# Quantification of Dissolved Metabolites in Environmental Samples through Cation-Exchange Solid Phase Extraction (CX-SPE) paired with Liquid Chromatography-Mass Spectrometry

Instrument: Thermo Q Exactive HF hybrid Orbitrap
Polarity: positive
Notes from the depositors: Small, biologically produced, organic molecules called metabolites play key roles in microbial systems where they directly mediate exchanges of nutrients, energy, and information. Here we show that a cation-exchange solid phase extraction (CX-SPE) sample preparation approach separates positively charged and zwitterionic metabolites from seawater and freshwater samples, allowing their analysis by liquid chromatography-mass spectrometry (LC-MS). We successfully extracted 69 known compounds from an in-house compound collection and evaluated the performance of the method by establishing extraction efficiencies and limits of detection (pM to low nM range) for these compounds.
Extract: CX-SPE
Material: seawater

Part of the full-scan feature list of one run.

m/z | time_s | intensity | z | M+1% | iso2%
285.181 | 476 | 2.2e4 | - | - | -
61.068 | 477 | 2.7e4 | - | - | -
228.134 | 477 | 2.0e4 | - | - | -
189.020 | 477 | 1.9e4 | - | - | -
164.045 | 477 | 1.8e4 | - | - | -
86.097 | 477 | 1.6e4 | - | - | -
162.113 | 477 | 1.5e4 | - | - | -
141.034 | 478 | 3.2e4 | - | - | -
142.123 | 479 | 2.1e4 | - | - | -
252.138 | 480 | 3.8e4 | - | - | -
474.646 | 480 | 3.1e4 | - | - | -
447.691 | 480 | 2.7e4 | - | - | -
208.170 | 480 | 1.9e4 | - | - | -
222.113 | 480 | 1.8e4 | - | - | -
73.065 | 480 | 1.8e4 | - | - | -
126.086 | 480 | 1.7e4 | - | - | -
261.121 | 480 | 1.5e4 | - | - | -
313.143 | 480 | 2.0e4 | - | - | -
172.097 | 480 | 1.8e4 | - | - | -
105.045 | 481 | 9.9e4 | - | - | -
112.040 | 481 | 8.6e4 | - | - | -
340.619 | 481 | 3.5e4 | - | - | -
315.158 | 481 | 3.2e4 | - | - | -
399.347 | 481 | 2.8e4 | - | - | -
178.058 | 481 | 2.7e4 | - | - | -
139.988 | 481 | 2.4e4 | - | - | -
209.154 | 481 | 2.2e4 | - | - | -
143.154 | 481 | 2.2e4 | - | - | -
139.143 | 482 | 1.1e5 | - | - | -
504.124 | 482 | 4.7e4 | - | - | -
138.137 | 482 | 3.2e4 | - | - | -
135.044 | 482 | 1.9e4 | - | - | -
412.390 | 483 | 8.1e4 | - | - | -
157.061 | 483 | 5.0e4 | - | - | -
137.046 | 483 | 4.7e4 | - | - | -
215.103 | 484 | 1.2e5 | - | - | -
160.108 | 484 | 1.2e5 | - | - | -
246.135 | 484 | 1.1e5 | - | - | -
168.069 | 484 | 1.0e5 | - | - | -
142.061 | 484 | 1.0e5 | - | - | -
169.097 | 484 | 1.0e5 | - | - | -
137.071 | 484 | 1.0e5 | - | - | -
273.146 | 484 | 9.9e4 | - | - | -
245.115 | 484 | 9.5e4 | - | - | -
137.107 | 484 | 9.4e4 | - | - | -
123.056 | 484 | 9.4e4 | - | - | -
107.061 | 484 | 9.1e4 | - | - | -
155.082 | 484 | 9.1e4 | - | - | -
121.040 | 484 | 8.8e4 | - | - | -
100.040 | 484 | 8.6e4 | - | - | -
116.071 | 484 | 8.6e4 | - | - | -
244.119 | 484 | 8.5e4 | - | - | -
252.145 | 484 | 8.2e4 | - | - | -
88.051 | 484 | 7.9e4 | - | - | -
245.151 | 484 | 7.7e4 | - | - | -
120.056 | 484 | 7.6e4 | - | - | -
173.092 | 484 | 7.4e4 | - | - | -
217.108 | 484 | 7.1e4 | - | - | -
96.081 | 484 | 6.7e4 | - | - | -
284.161 | 484 | 6.2e4 | - | - | -
200.103 | 484 | 6.1e4 | - | - | -
161.092 | 484 | 6.0e4 | - | - | -
226.108 | 484 | 5.9e4 | - | - | -
68.050 | 484 | 5.1e4 | - | - | -
297.159 | 484 | 4.8e4 | - | - | -
230.140 | 485 | 1.0e5 | - | - | -
239.150 | 485 | 7.9e4 | - | - | -
114.055 | 485 | 5.3e4 | - | - | -
299.161 | 485 | 5.2e4 | - | - | -
505.121 | 485 | 4.8e4 | - | - | -
227.231 | 485 | 4.3e4 | - | - | -
212.901 | 485 | 3.7e4 | - | - | -
315.301 | 486 | 2.9e4 | - | - | -
223.031 | 486 | 2.8e4 | - | - | -
371.092 | 486 | 2.7e4 | - | - | -
275.104 | 486 | 2.3e4 | - | - | -
453.190 | 487 | 2.3e4 | - | - | -
391.190 | 489 | 2.6e4 | - | - | -
401.248 | 489 | 2.1e4 | - | - | -
97.065 | 489 | 1.8e4 | - | - | -
410.183 | 489 | 1.5e4 | - | - | -
185.069 | 490 | 1.2e5 | - | - | -
184.072 | 490 | 6.0e4 | - | - | -
337.983 | 490 | 4.5e4 | - | - | -
292.014 | 490 | 4.0e4 | - | - | -
180.160 | 490 | 3.2e4 | - | - | -
67.030 | 490 | 1.9e4 | - | - | -
196.097 | 490 | 1.6e4 | - | - | -
136.022 | 492 | 5.4e4 | - | - | -
182.081 | 492 | 4.5e4 | - | - | -
124.898 | 492 | 3.2e4 | - | - | -
107.071 | 492 | 2.8e4 | - | - | -
525.100 | 492 | 2.1e4 | - | - | -
174.124 | 493 | 1.2e5 | - | - | -
105.045 | 493 | 9.4e4 | - | - | -
549.071 | 493 | 7.0e4 | - | - | -
547.073 | 493 | 4.8e4 | - | - | -
335.985 | 493 | 4.7e4 | - | - | -
496.119 | 493 | 4.3e4 | - | - | -
126.896 | 493 | 3.6e4 | - | - | -
497.118 | 493 | 3.2e4 | - | - | -
452.322 | 493 | 2.5e4 | - | - | -
313.143 | 493 | 2.4e4 | - | - | -
135.044 | 493 | 2.4e4 | - | - | -
93.034 | 493 | 2.1e4 | - | - | -
172.097 | 493 | 2.1e4 | - | - | -
227.175 | 493 | 1.8e4 | - | - | -
284.197 | 493 | 1.8e4 | - | - | -
164.107 | 493 | 1.7e4 | - | - | -
358.162 | 493 | 1.5e4 | - | - | -
158.081 | 494 | 2.8e4 | - | - | -
229.199 | 494 | 2.0e4 | - | - | -
505.221 | 495 | 3.4e4 | - | - | -
133.063 | 495 | 2.8e4 | - | - | -
512.503 | 495 | 2.4e4 | - | - | -
198.149 | 495 | 2.2e4 | - | - | -
352.047 | 495 | 2.1e4 | - | - | -
98.090 | 495 | 2.1e4 | - | - | -
225.123 | 495 | 1.9e4 | - | - | -
132.066 | 495 | 1.9e4 | - | - | -
269.035 | 496 | 2.9e4 | - | - | -
142.123 | 496 | 2.2e4 | - | - | -
616.264 | 496 | 1.9e4 | - | - | -
170.118 | 497 | 3.1e4 | - | - | -
188.128 | 497 | 2.2e4 | - | - | -
109.102 | 497 | 2.0e4 | - | - | -
202.180 | 497 | 1.8e4 | - | - | -
124.040 | 497 | 1.6e4 | - | - | -
163.087 | 497 | 1.6e4 | - | - | -
180.113 | 497 | 1.5e4 | - | - | -
186.222 | 498 | 2.2e4 | - | - | -
146.118 | 499 | 4.8e4 | - | - | -
96.058 | 499 | 2.1e4 | - | - | -
187.072 | 499 | 1.7e4 | - | - | -
157.134 | 499 | 1.5e4 | - | - | -
105.045 | 500 | 8.6e4 | - | - | -
232.062 | 500 | 3.6e4 | - | - | -
73.085 | 500 | 2.3e4 | - | - | -
136.994 | 500 | 2.1e4 | - | - | -
353.207 | 500 | 1.8e4 | - | - | -
232.137 | 500 | 1.7e4 | - | - | -
396.169 | 500 | 1.7e4 | - | - | -
579.688 | 501 | 3.3e4 | - | - | -
120.081 | 501 | 2.7e4 | - | - | -
379.172 | 501 | 2.3e4 | - | - | -
416.374 | 501 | 2.2e4 | - | - | -
180.109 | 501 | 1.9e4 | - | - | -
202.108 | 501 | 1.8e4 | - | - | -
224.128 | 501 | 1.8e4 | - | - | -
341.104 | 501 | 1.7e4 | - | - | -
134.097 | 501 | 1.6e4 | - | - | -
112.062 | 502 | 6.2e4 | - | - | -
96.056 | 502 | 5.6e4 | - | - | -
120.056 | 502 | 3.4e4 | - | - | -
315.158 | 502 | 3.0e4 | - | - | -
70.041 | 502 | 1.9e4 | - | - | -
106.066 | 502 | 1.7e4 | - | - | -
154.086 | 502 | 1.7e4 | - | - | -
160.108 | 503 | 5.8e4 | - | - | -
340.619 | 503 | 2.7e4 | - | - | -
211.293 | 503 | 2.6e4 | - | - | -
145.986 | 503 | 2.5e4 | - | - | -
382.201 | 503 | 2.1e4 | - | - | -
144.081 | 503 | 1.9e4 | - | - | -
252.025 | 503 | 1.6e4 | - | - | -
349.995 | 504 | 1.8e4 | - | - | -
218.936 | 504 | 1.6e4 | - | - | -
108.081 | 504 | 1.6e4 | - | - | -
245.113 | 505 | 2.6e4 | - | - | -
133.064 | 505 | 2.5e4 | - | - | -
97.051 | 505 | 2.3e4 | - | - | -
244.118 | 505 | 1.5e4 | - | - | -
252.138 | 506 | 3.2e4 | - | - | -
170.100 | 506 | 2.8e4 | - | - | -
179.064 | 506 | 2.7e4 | - | - | -
84.045 | 506 | 2.3e4 | - | - | -
68.050 | 506 | 2.2e4 | - | - | -
121.029 | 506 | 2.1e4 | - | - | -
115.051 | 506 | 2.1e4 | - | - | -
281.150 | 506 | 2.1e4 | - | - | -
224.100 | 506 | 2.0e4 | - | - | -
532.721 | 506 | 1.9e4 | - | - | -
195.113 | 507 | 2.6e4 | - | - | -
251.223 | 507 | 2.6e4 | - | - | -
466.991 | 507 | 2.2e4 | - | - | -
427.155 | 507 | 2.1e4 | - | - | -
217.089 | 507 | 1.8e4 | - | - | -
79.125 | 508 | 3.6e4 | - | - | -
239.038 | 508 | 2.2e4 | - | - | -
105.045 | 509 | 9.3e4 | - | - | -
125.130 | 509 | 6.8e4 | - | - | -
141.066 | 509 | 5.3e4 | - | - | -
216.095 | 509 | 2.9e4 | - | - | -
148.112 | 509 | 1.9e4 | - | - | -
82.946 | 509 | 1.8e4 | - | - | -
153.027 | 510 | 3.6e4 | - | - | -
131.045 | 510 | 3.5e4 | - | - | -
336.326 | 510 | 2.4e4 | - | - | -
122.060 | 510 | 2.2e4 | - | - | -
136.076 | 510 | 1.9e4 | - | - | -
